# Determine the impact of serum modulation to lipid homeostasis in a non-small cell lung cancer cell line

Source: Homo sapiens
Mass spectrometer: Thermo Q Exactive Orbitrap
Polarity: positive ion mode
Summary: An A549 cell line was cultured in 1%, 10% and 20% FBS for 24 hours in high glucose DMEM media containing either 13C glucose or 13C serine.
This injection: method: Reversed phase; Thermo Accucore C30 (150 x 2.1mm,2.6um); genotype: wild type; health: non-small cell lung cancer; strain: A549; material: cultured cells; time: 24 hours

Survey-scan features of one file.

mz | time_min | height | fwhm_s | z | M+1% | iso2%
1251.177 | 27.04 | 1.8e5 | 6 | 1 | 52 | -
1373.271 | 27.04 | 1.2e5 | 5 | 1 | 54 | -
645.627 | 27.04 | 1.2e5 | 8 | - | - | -
746.681 | 27.05 | 5.6e5 | 8 | 1 | 56 | 88
1273.222 | 27.06 | 4.2e5 | 6 | 1 | 78 | 104
648.638 | 27.06 | 3.0e5 | 8 | 1 | 40 | -
647.573 | 27.07 | 7.8e5 | 9 | 1 | 47 | 15
1272.157 | 27.07 | 4.9e5 | 7 | 1 | 89 | 47
650.645 | 27.07 | 2.8e5 | 8 | 1 | 50 | 78
646.631 | 27.07 | 2.3e5 | 7 | 1 | 51 | -
1250.178 | 27.07 | 1.3e5 | 6 | - | - | -
654.658 | 27.07 | 1.1e5 | 7 | - | - | -
1068.964 | 27.08 | 1.2e5 | 16 | - | - | -
962.927 | 27.08 | 1.1e5 | 8 | - | - | -
908.864 | 27.09 | 6.8e5 | 9 | 1 | 69 | -
776.710 | 27.11 | 5.1e5 | 8 | 1 | 43 | 22
911.874 | 27.11 | 2.1e5 | 9 | 1 | 53 | 68
772.696 | 27.12 | 1.1e6 | 8 | 1 | 57 | 88
910.871 | 27.12 | 1.7e5 | 9 | - | - | -
923.915 | 27.12 | 1.6e5 | 9 | 1 | 64 | 85
915.887 | 27.12 | 1.3e5 | 10 | 1 | 78 | -
919.901 | 27.13 | 1.8e5 | 8 | 1 | 67 | 86
917.894 | 27.13 | 1.5e5 | 9 | - | - | -
1003.936 | 27.15 | 1.2e5 | 11 | 1 | 86 | 101
303.143 | 27.19 | 3.5e5 | 933 | - | - | -
977.921 | 27.24 | 1.5e5 | 9 | 1 | 65 | 104
656.634 | 27.29 | 3.8e5 | 8 | 1 | 57 | -
661.589 | 27.29 | 1.1e5 | 7 | 1 | 56 | -
682.649 | 27.31 | 4.5e5 | 8 | 1 | 45 | 26
802.725 | 27.35 | 1.1e5 | 7 | 1 | 56 | -
798.712 | 27.36 | 1.9e5 | 8 | 1 | 67 | 92
1065.951 | 27.49 | 3.3e5 | 6 | 1 | 84 | 96
1069.965 | 27.49 | 2.8e5 | 7 | 1 | 62 | 61
1062.942 | 27.49 | 1.2e5 | 7 | 1 | 89 | 84
1049.968 | 27.56 | 1.1e5 | 8 | 1 | 62 | 110
1041.946 | 27.57 | 1.5e5 | 13 | 1 | 72 | 92
1019.958 | 27.58 | 6.3e5 | 9 | 1 | 55 | 61
1017.952 | 27.58 | 5.3e5 | 10 | 1 | 76 | -
1014.941 | 27.58 | 2.4e5 | 10 | 1 | 86 | -
1045.958 | 27.58 | 1.4e5 | 9 | 1 | 63 | 95
1039.937 | 27.58 | 1.2e5 | 8 | 1 | 88 | -
656.633 | 27.59 | 2.1e5 | 8 | 1 | 46 | -
1016.948 | 27.61 | 1.7e5 | 9 | - | - | -
630.332 | 27.62 | 1.8e5 | 307 | - | - | -
1025.978 | 27.62 | 1.1e5 | 13 | 1 | 65 | 85
922.879 | 27.64 | 1.3e5 | 9 | 1 | 65 | -
991.936 | 27.66 | 8.4e5 | 10 | 1 | 73 | 104
995.950 | 27.66 | 7.5e5 | 8 | 1 | 57 | 70
999.963 | 27.66 | 5.1e5 | 8 | 1 | 64 | 92
630.622 | 27.66 | 1.1e5 | 352 | - | - | -
988.926 | 27.67 | 3.6e5 | 8 | 1 | 81 | 63
1003.976 | 27.67 | 3.3e5 | 10 | 1 | 66 | 66
1007.988 | 27.67 | 1.6e5 | 8 | 1 | 52 | 58
701.620 | 27.81 | 2.5e5 | 7 | 1 | 49 | 44
1067.967 | 27.81 | 1.8e5 | 8 | 1 | 74 | 103
724.687 | 27.82 | 1.4e5 | 10 | - | - | -
722.680 | 27.85 | 2.4e5 | 9 | 1 | 54 | -
975.954 | 27.90 | 4.0e5 | 12 | 1 | 61 | 89
752.709 | 27.90 | 1.8e5 | 9 | 1 | 50 | -
971.940 | 27.91 | 4.4e5 | 11 | 1 | 68 | 101
748.696 | 27.91 | 4.0e5 | 8 | 1 | 59 | 105
962.911 | 27.91 | 2.3e5 | 10 | 1 | 67 | 65
965.921 | 27.92 | 5.5e5 | 10 | 1 | 79 | 102
979.968 | 27.92 | 2.7e5 | 11 | 1 | 61 | 69
983.981 | 27.93 | 1.4e5 | 13 | - | - | -
969.934 | 27.94 | 5.2e5 | 10 | 1 | 61 | -
775.715 | 27.95 | 1.6e5 | 10 | - | - | -
774.712 | 27.98 | 2.7e5 | 8 | - | - | -
776.718 | 27.98 | 2.0e5 | 9 | 1 | 56 | 53
945.925 | 28.01 | 1.5e5 | 10 | - | - | -
951.945 | 28.02 | 2.0e5 | 8 | - | - | -
939.905 | 28.02 | 1.5e5 | 9 | - | - | -
953.951 | 28.02 | 1.4e5 | 8 | 1 | 71 | -
943.918 | 28.02 | 1.4e5 | 10 | - | - | -
532.439 | 28.02 | 1.3e5 | 534 | - | - | -
936.895 | 28.03 | 2.1e5 | 12 | 1 | 76 | 31
941.912 | 28.04 | 1.3e5 | 10 | - | - | -
555.176 | 28.05 | 2.8e5 | 908 | - | - | -
949.938 | 28.05 | 2.0e5 | 8 | 1 | 55 | -
800.727 | 28.05 | 1.7e5 | 7 | 1 | 61 | 81
955.959 | 28.05 | 1.2e5 | 8 | - | - | -
952.948 | 28.05 | 1.2e5 | 9 | - | - | -
946.928 | 28.05 | 1.1e5 | 8 | - | - | -
947.931 | 28.06 | 1.7e5 | 10 | 1 | 67 | -
1323.265 | 28.12 | 1.9e5 | 6 | 1 | 112 | 66
675.605 | 28.14 | 2.7e5 | 9 | 1 | 48 | -
1005.952 | 28.30 | 1.2e5 | 9 | 1 | 75 | 109
235.119 | 28.34 | 1.9e5 | 469 | - | - | -
979.937 | 28.34 | 1.3e5 | 10 | 1 | 72 | 97
1045.980 | 28.41 | 1.1e5 | 12 | 1 | 64 | 96
554.533 | 28.48 | 1.4e5 | 544 | - | - | -
355.368 | 28.48 | 1.4e5 | 408 | - | - | -
419.315 | 28.48 | 1.3e5 | 361 | - | - | -
1031.004 | 28.49 | 1.1e5 | 7 | - | - | -
750.712 | 28.60 | 1.4e5 | 8 | 1 | 61 | -
752.718 | 28.61 | 1.6e5 | 8 | - | - | -
1021.974 | 28.69 | 5.4e5 | 8 | 1 | 65 | 75
1016.957 | 28.69 | 2.3e5 | 8 | 1 | 66 | 59
1030.000 | 28.69 | 1.4e5 | 10 | 1 | 54 | -
1019.967 | 28.71 | 4.6e5 | 9 | 1 | 70 | -
1025.987 | 28.71 | 2.6e5 | 9 | 1 | 60 | 67
1032.007 | 28.72 | 1.5e5 | 8 | - | - | -
281.051 | 28.73 | 2.3e5 | 655 | - | - | -
224.063 | 28.73 | 1.5e5 | 570 | - | - | -
403.232 | 28.73 | 1.1e5 | 541 | - | - | -
1012.012 | 28.78 | 1.6e5 | 9 | - | - | -
995.958 | 28.79 | 6.2e5 | 9 | 1 | 71 | 93
999.972 | 28.79 | 5.4e5 | 9 | 1 | 61 | 92
1007.998 | 28.79 | 3.0e5 | 9 | 1 | 71 | 64
990.941 | 28.79 | 2.7e5 | 8 | 1 | 64 | 62
993.951 | 28.80 | 5.4e5 | 8 | 1 | 80 | -
1003.985 | 28.80 | 4.5e5 | 8 | 1 | 64 | 85
1014.019 | 28.80 | 1.2e5 | 10 | 1 | 56 | 74
724.696 | 28.81 | 5.0e5 | 8 | 1 | 55 | 82
1006.996 | 28.81 | 2.4e5 | 9 | - | - | -
728.710 | 28.81 | 1.9e5 | 7 | 1 | 40 | -
369.351 | 28.82 | 5.1e5 | 10 | 1 | 31 | -
776.728 | 28.87 | 3.7e5 | 8 | 1 | 59 | 63
780.740 | 28.89 | 1.3e5 | 8 | - | - | -
976.966 | 28.90 | 1.4e5 | 9 | - | - | -
977.969 | 28.93 | 2.3e5 | 7 | 1 | 51 | 82
971.950 | 28.93 | 1.9e5 | 8 | 1 | 70 | 89
975.963 | 28.93 | 1.8e5 | 9 | - | - | -
964.926 | 28.93 | 1.8e5 | 12 | 1 | 73 | 49
969.942 | 28.93 | 1.4e5 | 9 | 1 | 76 | -
985.997 | 28.93 | 1.2e5 | 6 | 1 | 66 | 86
981.982 | 28.94 | 1.5e5 | 8 | 1 | 74 | 90
967.936 | 28.95 | 1.2e5 | 8 | 1 | 76 | -
612.163 | 29.00 | 1.8e5 | 702 | - | - | -
481.157 | 29.02 | 1.3e5 | 502 | - | - | -
546.528 | 29.13 | 2.6e5 | 412 | - | - | -
574.558 | 29.13 | 1.9e5 | 428 | - | - | -
1250.301 | 29.14 | 1.2e5 | 317 | - | - | -
342.107 | 29.22 | 1.8e5 | 690 | - | - | -
209.081 | 29.29 | 1.7e5 | 803 | - | - | -
301.179 | 29.30 | 1.3e5 | 574 | - | - | -
322.176 | 29.39 | 1.1e5 | 9 | - | - | -
778.230 | 29.40 | 1.1e5 | 500 | - | - | -
556.173 | 29.41 | 2.0e5 | 845 | - | - | -
379.238 | 29.45 | 7.3e5 | 592 | - | - | -
602.589 | 29.47 | 1.6e5 | 444 | - | - | -
537.536 | 29.51 | 1.3e5 | 547 | - | - | -
310.143 | 29.52 | 1.9e5 | 430 | - | - | -
778.743 | 29.56 | 3.4e5 | 7 | 1 | 61 | 58
782.757 | 29.56 | 1.4e5 | 9 | 1 | 51 | 46
1314.313 | 29.56 | 1.3e5 | 250 | - | - | -
371.101 | 29.57 | 1.1e6 | 929 | - | - | -
369.351 | 29.57 | 1.7e5 | 9 | - | - | -
1028.003 | 29.64 | 1.7e5 | 8 | 1 | 67 | 70
1021.983 | 29.64 | 1.6e5 | 9 | 1 | 86 | -
1024.992 | 29.64 | 1.5e5 | 9 | - | - | -
1026.999 | 29.64 | 1.3e5 | 9 | - | - | -
1032.017 | 29.64 | 1.2e5 | 10 | - | - | -
1023.989 | 29.67 | 2.3e5 | 9 | - | - | -
1025.996 | 29.68 | 1.8e5 | 9 | - | - | -
271.205 | 29.68 | 1.6e5 | 447 | - | - | -
445.120 | 29.69 | 3.1e5 | 936 | - | - | -
285.100 | 29.70 | 2.2e5 | 614 | - | - | -
289.058 | 29.70 | 1.1e5 | 507 | - | - | -
341.108 | 29.71 | 1.1e6 | 901 | - | - | -
297.082 | 29.71 | 6.9e5 | 868 | - | - | -
313.179 | 29.71 | 1.2e5 | 520 | - | - | -
397.237 | 29.72 | 1.1e5 | 495 | - | - | -
630.333 | 29.75 | 1.4e5 | 6 | - | - | -
1378.325 | 29.77 | 1.2e5 | 337 | 1 | 45 | -
360.362 | 29.77 | 1.1e5 | 463 | - | - | -
756.741 | 29.81 | 2.9e5 | 9 | 1 | 54 | 40
369.351 | 29.82 | 7.0e5 | 8 | 1 | 26 | -
338.144 | 29.82 | 1.7e5 | 728 | - | - | -
752.727 | 29.83 | 1.1e6 | 8 | 1 | 50 | 54
757.682 | 29.84 | 1.4e5 | 9 | 1 | 52 | 65
406.138 | 29.87 | 1.9e5 | 707 | - | - | -
329.211 | 29.88 | 1.4e5 | 558 | - | - | -
518.497 | 29.91 | 1.7e5 | 443 | - | - | -
1036.261 | 29.92 | 1.4e5 | 469 | - | - | -
324.201 | 29.93 | 2.3e5 | 989 | - | - | -
279.159 | 29.98 | 3.2e5 | 888 | - | - | -
541.291 | 29.99 | 1.3e5 | 70 | - | - | -
339.345 | 30.00 | 7.3e5 | 508 | - | - | -
593.569 | 30.00 | 1.4e5 | 448 | - | - | -
253.195 | 30.01 | 1.1e5 | 514 | - | - | -
380.241 | 30.02 | 2.0e5 | 594 | - | - | -
223.063 | 30.04 | 9.9e5 | 854 | - | - | -
287.200 | 30.05 | 1.5e5 | 477 | - | - | -
526.501 | 30.05 | 1.5e5 | 542 | - | - | -
1186.288 | 30.09 | 1.1e5 | 380 | - | - | -
371.326 | 30.11 | 1.6e5 | 535 | - | - | -
630.332 | 30.12 | 1.4e5 | 6 | - | - | -
1100.274 | 30.12 | 1.3e5 | 494 | - | - | -
267.171 | 30.19 | 2.2e5 | 680 | - | - | -
652.187 | 30.27 | 1.7e5 | 407 | - | - | -
538.509 | 30.28 | 1.2e5 | 326 | - | - | -
232.075 | 30.29 | 3.2e5 | 610 | - | - | -
480.157 | 30.30 | 4.1e5 | 896 | - | - | -
357.066 | 30.30 | 1.1e5 | 578 | - | - | -
389.111 | 30.31 | 3.9e5 | 877 | - | - | -
665.460 | 30.31 | 1.1e5 | 490 | - | - | -
565.538 | 30.39 | 1.9e5 | 497 | - | - | -
332.119 | 30.41 | 1.5e5 | 546 | - | - | -
509.475 | 30.43 | 3.9e5 | 506 | - | - | -
249.133 | 30.49 | 1.6e5 | 931 | - | - | -
292.133 | 30.61 | 1.6e5 | 514 | 1 | 29 | -
311.164 | 30.64 | 1.1e5 | 531 | - | - | -
908.235 | 30.65 | 1.4e5 | 295 | - | - | -
250.086 | 30.68 | 2.9e5 | 791 | - | - | -
299.200 | 30.69 | 2.3e5 | 419 | - | - | -
1164.286 | 30.70 | 1.1e5 | 329 | - | - | -
236.113 | 30.71 | 7.1e5 | 922 | - | - | -
463.130 | 30.71 | 2.8e5 | 917 | - | - | -
315.195 | 30.71 | 2.1e5 | 598 | - | - | -
269.153 | 30.71 | 1.5e5 | 607 | - | - | -
588.176 | 30.72 | 1.1e5 | 332 | - | - | -
283.169 | 30.75 | 1.2e5 | 518 | - | - | -
464.212 | 30.81 | 5.4e5 | 930 | - | - | -
716.199 | 30.81 | 2.2e5 | 488 | - | - | -
283.121 | 30.88 | 1.9e5 | 696 | - | - | -
782.766 | 30.89 | 4.6e5 | 10 | 1 | 54 | -
369.351 | 30.90 | 3.6e5 | 10 | 1 | 33 | -
537.506 | 30.90 | 2.7e5 | 413 | - | - | -
780.759 | 30.92 | 4.7e5 | 10 | 1 | 61 | -
785.776 | 30.92 | 1.4e5 | 10 | - | - | -
786.778 | 30.94 | 1.5e5 | 9 | 1 | 48 | -
343.105 | 30.95 | 1.5e5 | 610 | - | - | -
481.443 | 30.96 | 2.9e5 | 498 | - | - | -
784.772 | 30.96 | 2.6e5 | 10 | - | - | -
539.522 | 31.01 | 2.0e5 | 335 | - | - | -
972.249 | 31.02 | 1.6e5 | 440 | - | - | -
357.147 | 31.06 | 1.3e5 | 532 | - | - | -
582.563 | 31.10 | 1.2e5 | 553 | - | - | -
844.224 | 31.16 | 1.9e5 | 452 | - | - | -
510.478 | 31.22 | 1.3e5 | 408 | - | - | -
269.190 | 31.24 | 1.6e5 | 493 | - | - | -
780.212 | 31.27 | 2.0e5 | 445 | - | - | -
754.743 | 31.48 | 1.1e5 | 10 | 1 | 57 | 84
369.351 | 31.50 | 1.9e5 | 9 | - | - | -
271.169 | 31.51 | 4.5e5 | 608 | - | - | -
358.367 | 31.68 | 1.2e5 | 582 | - | - | -
511.490 | 31.71 | 2.8e5 | 342 | - | - | -
225.043 | 31.85 | 6.1e5 | 840 | - | - | -
355.069 | 31.88 | 6.2e5 | 966 | - | - | -
227.022 | 31.88 | 1.6e5 | 522 | - | - | -
522.204 | 31.95 | 1.5e5 | 573 | - | - | -
630.331 | 32.02 | 1.7e5 | 355 | - | - | -
567.554 | 32.11 | 1.1e5 | 220 | - | - | -
285.184 | 32.18 | 2.5e5 | 643 | - | - | -
251.149 | 32.35 | 1.3e5 | 499 | - | - | -
417.729 | 32.39 | 2.3e5 | 439 | - | - | -
493.480 | 32.42 | 1.1e5 | 289 | - | - | -
381.297 | 32.43 | 1.1e5 | 442 | - | - | -
299.061 | 32.44 | 5.4e5 | 894 | - | - | -
538.145 | 32.46 | 1.4e5 | 566 | - | - | -
248.059 | 32.56 | 1.2e5 | 613 | - | - | -
356.068 | 32.57 | 1.4e5 | 401 | - | - | -
371.162 | 32.65 | 1.6e5 | 544 | - | - | -
851.251 | 32.66 | 1.1e5 | 384 | - | - | -
298.082 | 32.72 | 1.3e5 | 622 | - | - | -
287.079 | 32.75 | 2.2e5 | 573 | - | - | -
388.393 | 32.77 | 1.7e5 | 771 | - | - | -
369.351 | 32.88 | 1.1e5 | 10 | - | - | -
604.348 | 32.94 | 1.1e5 | 579 | - | - | -
483.459 | 32.95 | 2.2e5 | 354 | - | - | -
551.483 | 33.06 | 2.1e5 | 390 | - | - | -
223.096 | 33.10 | 2.0e5 | 792 | - | - | -
579.514 | 33.28 | 1.4e5 | 368 | 1 | 50 | -
477.464 | 33.28 | 1.1e5 | 133 | - | - | -
1279.351 | 33.35 | 1.4e5 | 38 | - | - | -
523.452 | 33.45 | 1.8e5 | 210 | 1 | 39 | -
721.576 | 33.55 | 1.1e5 | 244 | - | - | -
361.326 | 33.62 | 1.1e5 | 215 | - | - | -
586.270 | 33.70 | 7.6e5 | 971 | - | - | -
360.323 | 33.76 | 4.2e5 | 302 | - | - | -
368.425 | 33.77 | 3.9e5 | 663 | - | - | -
254.161 | 33.80 | 2.9e5 | 222 | - | - | -
1079.193 | 33.83 | 1.3e5 | 54 | - | - | -
1015.181 | 33.83 | 1.1e5 | 126 | - | - | -
203.052 | 33.84 | 1.8e5 | 55 | - | - | -
384.193 | 33.95 | 1.8e5 | 88 | - | - | -
329.156 | 33.95 | 1.5e5 | 75 | - | - | -
685.435 | 33.95 | 1.3e5 | 186 | - | - | -
327.141 | 34.07 | 1.1e5 | 124 | - | - | -
337.074 | 34.11 | 2.2e5 | 169 | - | - | -
284.073 | 34.39 | 1.7e5 | 65 | - | - | -
277.061 | 34.40 | 1.2e5 | 63 | - | - | -
299.043 | 34.41 | 2.6e5 | 64 | - | - | -
393.297 | 34.45 | 2.0e5 | 76 | - | - | -
411.093 | 34.46 | 2.4e5 | 70 | - | - | -
277.082 | 34.52 | 3.6e5 | 55 | - | - | -
216.922 | 34.53 | 1.8e5 | 53 | - | - | -
301.140 | 34.53 | 1.3e5 | 54 | - | - | -
256.104 | 34.53 | 1.3e5 | 46 | - | - | -
262.091 | 34.56 | 2.0e5 | 60 | - | - | -
343.136 | 34.57 | 1.2e5 | 76 | - | - | -
419.044 | 34.58 | 1.7e5 | 38 | - | - | -
485.112 | 34.59 | 1.3e5 | 64 | - | - | -
365.105 | 34.62 | 8.5e5 | 53 | - | - | -
360.150 | 34.64 | 2.1e5 | 47 | - | - | -
299.065 | 34.66 | 1.4e5 | 34 | - | - | -
351.057 | 34.69 | 1.4e5 | 43 | - | - | -
645.272 | 34.70 | 3.6e5 | 59 | - | - | -
271.115 | 34.74 | 2.3e5 | 73 | - | - | -
343.208 | 34.74 | 1.3e5 | 49 | - | - | -
646.275 | 34.74 | 1.2e5 | 55 | - | - | -
630.332 | 34.75 | 1.1e5 | 15 | - | - | -
519.241 | 34.76 | 1.7e5 | 38 | 1 | 31 | -
242.925 | 34.76 | 1.3e5 | 24 | - | - | -
294.938 | 34.83 | 1.3e5 | 23 | - | - | -
226.951 | 34.84 | 7.1e5 | 32 | - | - | -
341.100 | 34.84 | 6.3e5 | 59 | 1 | 16 | -
413.120 | 34.84 | 2.7e5 | 70 | 1 | 21 | -
389.250 | 34.84 | 1.5e5 | 69 | - | - | -
427.067 | 34.84 | 1.2e5 | 33 | - | - | -
362.926 | 34.85 | 2.2e5 | 22 | - | - | -
420.884 | 34.85 | 1.6e5 | 31 | - | - | -
488.872 | 34.85 | 1.3e5 | 24 | - | - | -
258.110 | 34.86 | 3.6e5 | 8 | - | - | -
430.913 | 34.86 | 2.7e5 | 23 | - | - | -
498.901 | 34.86 | 1.6e5 | 21 | - | - | -
566.891 | 34.86 | 1.2e5 | 17 | - | - | -
214.144 | 35.32 | 3.0e5 | 4 | 1 | 10 | -
399.251 | 35.70 | 5.4e5 | 3 | - | - | -
220.039 | 35.72 | 1.9e5 | 4 | - | - | -
399.251 | 35.82 | 5.2e5 | 2 | - | - | -
